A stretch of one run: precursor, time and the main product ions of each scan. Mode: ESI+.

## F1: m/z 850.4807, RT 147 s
#Mass int
100.0825 1
128.0809 2
156.0790 5
157.0833 1
213.1424 1
290.1445 1
397.3008 1
450.1630 1
554.2979 2
703.3878 5
704.3920 1
735.4165 4
736.4213 2
818.4540 7
819.4545 5
820.4562 1
848.4846 1
850.4801 100

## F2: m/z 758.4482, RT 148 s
#Mass int
126.0285 12
211.1263 20
324.2190 39
325.2214 8
437.3046 26
493.3310 24
494.3281 11
546.3533 9
553.3511 21
554.3512 7
578.3800 66
579.3833 31
638.4027 85
639.3992 26
698.4236 100
699.4307 45
700.4263 16
758.4487 88

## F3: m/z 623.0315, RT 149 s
#Mass int
289.9319 5
290.9150 4
331.9429 9
351.9517 6
393.9631 18
413.9696 11
415.9657 11
455.9825 15
457.9792 5
475.9900 17
477.9846 29
540.0043 84
541.0063 9
558.0146 27
623.0318 100

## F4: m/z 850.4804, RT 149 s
#Mass int
128.0803 1
156.0791 2
157.0809 1
397.2977 1
522.2728 1
554.3022 2
555.3015 1
608.3225 1
703.3894 5
704.3895 1
735.4171 4
736.4189 2
737.4215 1
818.4521 9
819.4585 4
820.4586 1
848.4775 1
850.4803 100

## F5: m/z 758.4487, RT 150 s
#Mass int
196.1139 8
211.1256 22
308.1768 10
324.2173 44
325.2207 15
437.3076 27
438.3109 8
493.3235 29
494.3306 18
553.3466 24
578.3820 66
579.3790 19
638.4024 94
639.4073 33
698.4241 83
699.4290 29
700.4272 10
758.4496 100

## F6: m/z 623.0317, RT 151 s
#Mass int
289.9305 8
291.9269 4
331.9437 11
351.9502 9
353.9462 5
393.9635 21
413.9703 13
415.9669 14
455.9826 19
457.9782 5
475.9901 22
477.9852 33
478.9854 4
540.0039 92
541.0070 10
558.0147 31
623.0320 100

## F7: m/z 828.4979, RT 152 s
#Mass int
128.0812 27
156.0790 100
157.0826 10
182.0972 18
213.1417 32
243.1548 11
292.1606 11
469.2481 14
554.3040 28
555.3062 9
584.3163 7
681.4050 9
711.4171 12
712.4232 6
796.4706 91
797.4741 47
798.4741 15
828.4980 37

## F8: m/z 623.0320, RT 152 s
#Mass int
289.9305 5
331.9435 10
351.9512 7
353.9470 4
393.9631 19
413.9705 11
415.9670 12
455.9828 16
457.9788 6
475.9887 18
477.9853 31
478.9849 4
540.0042 84
541.0067 9
558.0142 28
623.0319 100

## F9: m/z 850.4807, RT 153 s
#Mass int
156.0791 1
182.0972 1
522.2715 1
554.3010 2
555.3029 1
703.3885 4
704.3911 2
705.3862 1
735.4144 4
736.4194 2
737.4198 1
818.4525 8
819.4549 5
820.4618 2
821.4536 1
848.4785 1
850.4796 100

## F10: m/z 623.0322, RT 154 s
#Mass int
289.9302 6
290.9141 4
329.9472 4
331.9438 9
351.9508 8
353.9465 5
393.9637 23
395.9597 4
413.9704 13
415.9666 12
455.9829 17
457.9796 5
475.9900 22
477.9852 35
540.0042 90
541.0065 10
558.0157 30
623.0320 100

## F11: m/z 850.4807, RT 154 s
#Mass int
522.2754 1
554.3033 2
555.3062 1
608.3130 1
626.3282 1
703.3878 4
704.3947 1
705.3945 1
735.4161 5
736.4237 2
737.4142 1
818.4526 10
819.4555 6
820.4589 1
848.4817 2
850.4798 100

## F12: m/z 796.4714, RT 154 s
#Mass int
100.0842 6
128.0806 26
156.0793 83
157.0822 6
168.0265 7
182.0973 14
213.1422 26
243.1541 7
263.1241 6
292.1602 11
469.2484 10
554.3051 15
584.3153 7
669.3721 6
681.4081 7
711.4178 12
712.4227 7
796.4709 100

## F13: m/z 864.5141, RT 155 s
#Mass int
100.0824 2
156.0807 2
213.1429 1
403.2559 1
568.2993 1
568.3437 2
640.3554 1
749.4459 6
750.4459 3
832.4766 1
862.4590 2
864.5152 100

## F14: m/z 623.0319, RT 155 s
#Mass int
269.9240 4
289.9304 6
331.9440 12
351.9516 8
353.9454 5
373.9562 4
393.9636 19
413.9705 12
415.9669 11
455.9828 18
457.9777 5
475.9888 19
477.9853 33
540.0037 88
541.0068 10
558.0152 27
623.0319 100

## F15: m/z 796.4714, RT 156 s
#Mass int
128.0813 23
156.0790 84
157.0826 8
168.0263 7
182.0973 15
213.1421 26
243.1550 9
292.1613 10
469.2469 11
554.3029 16
555.3070 5
584.3135 7
669.3677 6
681.4051 6
711.4150 14
712.4191 5
752.4800 5
796.4708 100

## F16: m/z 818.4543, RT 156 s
#Mass int
182.0961 1
463.2370 1
509.2484 1
522.2747 2
576.2907 1
594.2975 2
681.3997 1
703.3892 8
704.3893 4
705.3895 2
818.4536 100

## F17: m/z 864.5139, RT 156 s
#Mass int
157.0832 1
182.0947 1
243.1520 1
403.2551 2
568.3402 3
569.3376 1
620.3038 1
640.3609 2
749.4480 6
750.4477 2
832.4940 1
861.4891 1
862.4682 2
864.5139 100

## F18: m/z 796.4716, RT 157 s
#Mass int
100.0833 7
128.0814 28
156.0792 94
157.0827 9
168.0262 7
182.0976 15
213.1422 27
243.1554 10
292.1607 11
469.2484 13
554.3029 18
555.3062 7
584.3148 8
669.3684 6
681.4061 6
711.4177 14
712.4197 6
796.4708 100

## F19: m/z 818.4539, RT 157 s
#Mass int
182.0974 1
469.2485 1
509.2448 1
522.2730 3
523.2767 1
554.3035 1
576.2846 1
594.2968 1
647.3634 1
703.3904 8
704.3924 3
705.3894 1
818.4542 100

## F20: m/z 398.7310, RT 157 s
#Mass int
100.0828 100
102.0263 16
115.9320 23
116.0433 57
135.0558 14
137.1077 17
161.1098 21
168.0262 50
180.9945 16
182.0427 27
182.0972 26
208.0611 33
254.9941 20
290.9734 21
292.1615 50
292.9722 16
362.9302 20
364.9250 22

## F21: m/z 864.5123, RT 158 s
#Mass int
128.0814 1
156.0785 4
182.0955 1
243.1580 2
248.1492 1
568.3369 3
569.3350 1
749.4498 6
750.4492 4
751.4541 1
804.4377 1
834.4161 1
861.4915 2
862.4802 1
864.5147 100

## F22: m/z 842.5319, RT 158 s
#Mass int
100.0818 10
116.0428 9
128.0810 17
156.0797 73
182.0970 10
213.1430 19
242.1035 8
243.1549 16
246.0958 8
373.1712 22
423.2593 10
778.4774 53
779.4788 23
780.4869 12
810.5034 100
811.5078 52
812.5097 15
842.5381 18

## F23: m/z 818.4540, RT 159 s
#Mass int
182.0981 1
292.1621 1
522.2742 2
523.2779 1
554.3022 1
576.2911 1
594.2972 1
595.3018 1
703.3882 9
704.3909 4
705.3951 1
818.4537 100

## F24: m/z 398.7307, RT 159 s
#Mass int
70.0307 11
100.0827 100
114.9941 16
115.9334 15
116.0432 65
121.0371 17
135.0551 12
137.1081 14
142.0064 12
156.0252 14
168.0255 48
180.9944 11
182.0421 22
182.0966 30
208.0602 33
243.1555 12
290.9763 13
292.1620 34

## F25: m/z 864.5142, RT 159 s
#Mass int
128.0820 3
156.0776 2
214.1448 2
537.2973 2
538.3027 1
568.3384 4
569.3405 1
640.3527 1
745.4277 2
749.4528 6
750.4510 3
833.4991 2
834.4272 2
861.4854 2
862.4926 2
864.5156 100

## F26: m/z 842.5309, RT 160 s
#Mass int
100.0815 10
128.0807 35
156.0794 68
182.0974 17
213.1403 22
214.1459 10
243.1534 13
260.1159 8
373.1695 24
500.2675 9
651.3716 8
725.4554 12
778.4740 40
779.4830 24
810.5054 100
811.5037 41
812.5065 8
842.5298 13

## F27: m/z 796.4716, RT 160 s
#Mass int
100.0829 9
128.0812 30
156.0793 93
157.0826 8
168.0261 8
182.0976 17
213.1422 26
243.1548 11
292.1613 14
469.2480 14
554.3034 19
555.3065 7
584.3156 9
669.3694 7
681.4056 7
711.4177 13
712.4203 7
796.4717 100

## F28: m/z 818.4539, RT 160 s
#Mass int
182.0968 1
522.2739 3
523.2759 1
554.3015 1
576.2892 1
594.2967 1
703.3878 8
704.3912 4
705.3964 1
818.4538 100

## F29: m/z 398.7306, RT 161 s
#Mass int
100.0828 100
114.9943 14
115.9326 28
116.0427 82
121.0373 22
135.0566 19
137.1085 23
142.0076 16
156.0257 16
161.0399 14
161.1107 20
168.0264 42
182.0450 19
182.0979 38
208.0606 27
264.1068 11
292.1599 49
293.1639 11

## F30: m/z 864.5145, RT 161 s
#Mass int
100.0812 3
128.0806 2
156.0791 5
157.0831 3
243.1551 2
568.3336 2
735.3954 2
749.4403 5
750.4605 2
861.5221 2
862.4864 5
864.5151 100

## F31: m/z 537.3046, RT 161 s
#Mass int
88.0428 5
116.0426 11
142.0629 6
154.0562 6
225.1098 4
318.1938 4
344.2471 23
345.2429 7
388.2411 21
389.2470 5
424.2095 6
425.2273 5
501.3248 50
502.3325 18
503.3358 7
535.3344 8
537.3038 100

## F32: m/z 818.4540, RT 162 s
#Mass int
182.0963 1
509.2428 1
522.2735 3
523.2760 1
576.2825 1
594.2941 2
703.3885 10
704.3932 4
705.3863 2
818.4537 100

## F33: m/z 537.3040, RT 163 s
#Mass int
116.0430 6
137.0309 4
260.1868 7
344.2470 28
345.2501 7
370.2231 6
388.2426 13
389.2438 11
424.2212 8
501.3312 46
502.3313 6
535.3121 7
537.3023 100

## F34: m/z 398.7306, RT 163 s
#Mass int
70.0310 10
100.0829 100
102.0269 13
114.9925 10
115.9329 25
116.0431 46
121.0373 23
135.0561 16
137.1072 9
161.1110 15
168.0264 41
182.0425 16
182.0981 41
208.0606 13
243.1597 9
276.1672 10
292.1596 48
293.1667 11

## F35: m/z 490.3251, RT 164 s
#Mass int
81.0377 5
93.0387 5
95.0571 4
109.0364 24
116.0795 5
121.0386 5
143.0043 5
149.0724 4
149.1080 4
165.1432 4
261.2086 13
270.1564 12
297.1855 100
298.1898 29
299.1845 28

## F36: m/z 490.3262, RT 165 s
#Mass int
81.0380 8
95.0555 6
109.0364 44
109.0731 6
110.0364 5
116.0806 5
123.0924 4
135.0560 4
135.0909 6
137.0347 9
165.1418 7
243.2009 5
261.2068 18
262.2149 4
270.1578 7
297.1861 100
298.1892 22
299.1848 31

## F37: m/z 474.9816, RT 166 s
#Mass int
151.9792 32
158.0509 14
187.9601 51
189.9565 37
246.0294 16
258.0064 21
260.0041 15
282.0113 13
356.0039 26
358.0009 26
391.9837 20
393.9806 23
395.9782 13
427.9603 45
429.9587 100
430.9618 13
431.9561 69
433.9524 13

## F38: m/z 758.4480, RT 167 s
#Mass int
227.1630 4
308.1742 7
322.1898 6
493.3253 27
494.3262 10
546.3517 5
553.3483 22
554.3533 7
578.3803 50
579.3840 19
613.3745 7
638.4032 90
639.4063 36
640.4120 7
698.4248 84
699.4275 36
700.4316 8
758.4476 100

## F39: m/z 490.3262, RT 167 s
#Mass int
81.0379 7
109.0370 29
109.0713 5
110.0327 5
116.0799 6
138.0433 5
149.0711 6
149.1095 6
165.1427 6
226.1269 5
243.1970 9
252.1420 6
261.2056 14
270.1546 8
297.1860 100
298.1908 20
299.1834 30
300.1879 5

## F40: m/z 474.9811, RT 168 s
#Mass int
115.9990 18
151.9797 32
187.9600 51
189.9558 42
246.0293 20
258.0061 23
260.0023 16
282.0078 15
356.0074 28
358.0020 38
359.9993 16
391.9810 21
393.9809 26
395.9767 16
427.9606 74
429.9582 100
430.9629 15
431.9551 71

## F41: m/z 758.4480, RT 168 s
#Mass int
308.1742 9
322.1911 10
493.3258 31
494.3287 10
546.3551 6
553.3478 25
554.3513 9
578.3810 58
579.3851 21
580.3881 5
613.3719 8
638.4034 94
639.4066 39
640.4091 10
698.4253 85
699.4295 41
700.4304 9
758.4481 100

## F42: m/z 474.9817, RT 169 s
#Mass int
151.9816 24
153.9758 14
187.9585 44
189.9565 34
258.0051 20
282.0097 14
311.0466 12
356.0061 19
358.0016 28
391.9830 21
393.9811 36
395.9833 13
427.9599 41
429.9568 100
430.9601 18
431.9565 68
433.9521 16
473.3369 17

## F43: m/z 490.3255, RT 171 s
#Mass int
81.0377 9
98.0309 9
109.0364 29
114.0641 8
116.0795 10
126.0297 16
142.0616 23
149.0724 9
194.1356 12
211.1269 21
222.1322 42
243.1945 8
261.2072 11
270.1570 12
297.1856 100
298.1898 30
299.1845 31
324.2191 21

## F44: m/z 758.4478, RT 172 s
#Mass int
308.1753 10
322.1906 9
324.2184 12
437.3083 8
493.3277 33
494.3289 10
553.3481 24
554.3508 10
578.3808 54
579.3839 20
613.3713 8
638.4042 94
639.4067 39
640.4083 8
698.4251 84
699.4288 37
700.4313 9
758.4478 100

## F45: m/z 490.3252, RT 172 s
#Mass int
86.0647 12
98.0298 21
109.0367 15
111.0161 9
114.0641 33
126.0290 38
142.0615 42
194.1338 18
195.1299 10
196.1148 24
211.1266 39
222.1315 100
223.1343 13
297.1842 37
324.2170 56
325.2209 15
335.2213 18
437.3074 12

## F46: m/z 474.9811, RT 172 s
#Mass int
115.9981 21
151.9796 22
187.9599 39
189.9567 44
246.0310 20
258.0069 21
260.0050 25
284.0061 20
356.0068 26
358.0008 22
391.9831 21
393.9786 38
395.9765 19
427.9639 48
429.9567 100
430.9612 18
431.9543 68
433.9548 18

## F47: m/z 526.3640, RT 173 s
#Mass int
85.0332 6
109.0367 7
126.0655 13
205.1043 50
206.1066 10
237.1212 6
278.2348 33
279.2365 7
323.1999 8
356.2278 15
404.3091 19
440.2869 56
441.2922 11
442.2875 26
490.3840 25
491.3849 9
508.3454 6
526.3629 100

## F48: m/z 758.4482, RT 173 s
#Mass int
211.1270 17
322.1912 9
324.2179 43
325.2199 9
437.3068 25
493.3257 33
494.3292 11
553.3494 25
554.3527 9
578.3807 61
579.3839 21
638.4034 94
639.4072 40
640.4116 9
698.4258 84
699.4278 42
700.4333 9
758.4479 100

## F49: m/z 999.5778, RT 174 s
#Mass int
508.2677 1
758.4390 1
999.5784 100

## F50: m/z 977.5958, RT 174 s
#Mass int
222.1319 54
223.1350 8
324.2180 5
335.2229 100
336.2260 21
437.3072 4
545.3679 6

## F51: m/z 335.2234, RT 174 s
#Mass int
67.0198 7
81.0375 5
95.0561 21
109.0727 12
194.1344 21
222.1318 100
223.1346 9

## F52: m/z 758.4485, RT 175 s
#Mass int
126.0288 19
142.0616 8
196.1146 12
211.1261 44
324.2175 100
325.2204 25
437.3066 65
438.3097 18
493.3257 21
553.3471 15
578.3805 34
579.3856 12
628.4075 13
638.4031 57
639.4053 23
698.4246 48
699.4279 22
758.4468 58

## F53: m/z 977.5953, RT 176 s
#Mass int
222.1319 56
223.1353 8
324.2182 5
335.2231 100
336.2259 20
437.3066 5
545.3675 6

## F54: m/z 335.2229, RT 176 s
#Mass int
81.0382 4
95.0550 13
109.0726 19
194.1349 24
195.1374 5
222.1314 100
223.1345 10

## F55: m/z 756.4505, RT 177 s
#Mass int
98.0300 6
126.0291 18
142.0617 10
196.1144 9
211.1261 42
212.1297 5
274.1298 7
324.2173 100
325.2206 20
437.3067 60
438.3108 17
578.3808 10
628.4059 12
629.4103 6
638.4019 19
639.4094 6
698.4252 17
699.4258 6

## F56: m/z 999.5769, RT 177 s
#Mass int
508.2683 1
508.7681 1
509.2698 1
999.5779 100

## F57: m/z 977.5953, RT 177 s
#Mass int
222.1320 58
223.1354 7
324.2183 5
335.2231 100
336.2267 21
437.3073 5
545.3681 6

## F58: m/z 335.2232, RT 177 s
#Mass int
81.0369 6
95.0558 25
109.0736 23
142.1346 4
194.1342 33
207.0805 15
222.1311 100
296.2449 7
335.2251 4

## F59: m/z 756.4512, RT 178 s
#Mass int
126.0291 21
142.0625 8
195.1299 5
196.1142 10
211.1264 38
212.1288 5
274.1320 8
324.2177 100
325.2213 20
437.3067 64
438.3102 19
578.3810 11
628.4057 14
629.4122 6
638.4036 18
639.4052 5
698.4246 14
699.4274 5

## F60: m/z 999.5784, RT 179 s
#Mass int
335.2230 1
508.2693 1
508.7680 1
999.5778 100

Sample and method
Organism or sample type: Moorena bouillonii
MS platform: impact HD
Extract: dichloromethane-methanol (2:1)
Shrimp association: nonshrimp
Setting: Guam
Material: cyanobacterial biomass
Latitude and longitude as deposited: 13.44 N, 144.64 E
Dataset: Moorena bouillonii extracts
Repository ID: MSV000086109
